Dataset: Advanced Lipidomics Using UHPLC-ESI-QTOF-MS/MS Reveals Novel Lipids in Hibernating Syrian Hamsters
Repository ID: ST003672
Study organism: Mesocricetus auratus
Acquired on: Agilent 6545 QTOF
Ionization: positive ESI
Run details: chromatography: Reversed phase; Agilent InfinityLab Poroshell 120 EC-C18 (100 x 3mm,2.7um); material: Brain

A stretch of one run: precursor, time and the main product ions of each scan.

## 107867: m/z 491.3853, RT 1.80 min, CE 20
strong (>30%): 59.0609

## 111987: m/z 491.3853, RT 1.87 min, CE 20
strong (>30%): 59.0612
medium (5-30%): 60.0626 313.2697 313.3177 330.2575 433.2753
weak (<5%): 46.0670 184.0713 371.8917 432.2183

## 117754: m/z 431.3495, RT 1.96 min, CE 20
strong (>30%): 59.0615
medium (5-30%): 60.0632 97.0996 111.0424 133.0839 312.3010
weak (<5%): 148.1188 151.1292 251.9626 264.9326 265.1932 311.2900 348.9026 370.8202

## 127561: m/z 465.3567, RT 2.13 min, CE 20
strong (>30%): 59.0608 137.0452 407.3008
medium (5-30%): 171.1388
weak (<5%): 74.0960 81.0691 119.0351 123.1173 138.0444 253.2504 408.3032

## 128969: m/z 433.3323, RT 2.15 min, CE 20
strong (>30%): 59.0604
medium (5-30%): 153.0909 273.2545 387.3198
weak (<5%): 60.0650 83.0844 99.1206 115.1002 118.0849 157.1010 219.2127 375.2745 385.3079 415.3163 416.3114

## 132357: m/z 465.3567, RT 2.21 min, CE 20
strong (>30%): 59.0611 171.1394 407.3017
medium (5-30%): 45.0347 109.1023 137.0468 172.1409 184.0670 233.1912 294.3233 335.2487
weak (<5%): 95.0856 123.1160 254.2529 408.2968 415.0412

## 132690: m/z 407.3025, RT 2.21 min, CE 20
strong (>30%): 137.0462
medium (5-30%): 117.0672 120.0916 125.0015 133.0836 195.1217 239.2333
weak (<5%): 97.0996 190.9445 407.3000

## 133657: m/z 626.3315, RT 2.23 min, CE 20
strong (>30%): 441.3207
medium (5-30%): 175.0602 341.3072 442.3241
weak (<5%): 43.0555 83.0844 88.0392 186.0149

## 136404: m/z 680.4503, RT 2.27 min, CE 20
strong (>30%): 184.0718 680.4449
medium (5-30%): 59.0591 247.2389
weak (<5%): 111.1125 291.1417 413.2894 506.0227 595.1126 606.3931 663.4528

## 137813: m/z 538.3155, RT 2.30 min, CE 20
strong (>30%): 59.0610 155.0953 364.2604
medium (5-30%): 97.0982 102.0562 142.0273 184.0767 261.2624 266.2823 285.2415 312.8851 339.2917

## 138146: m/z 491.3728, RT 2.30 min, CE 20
strong (>30%): 59.0607 137.0465 433.3167
medium (5-30%): 262.2130 417.7419
weak (<5%): 60.0623 67.0544 104.0747 110.0374 313.2738 366.9437 371.1673 434.3173 449.1312

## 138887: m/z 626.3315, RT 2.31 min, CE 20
strong (>30%): 441.3208
medium (5-30%): 59.0611 175.0583 206.0555 418.9351 421.2733 442.3208 468.2287
weak (<5%): 151.1087 262.1340 287.1170 291.1837 328.8441 341.3024 354.2999 441.6847 441.9331 442.2620 451.3141 523.0740
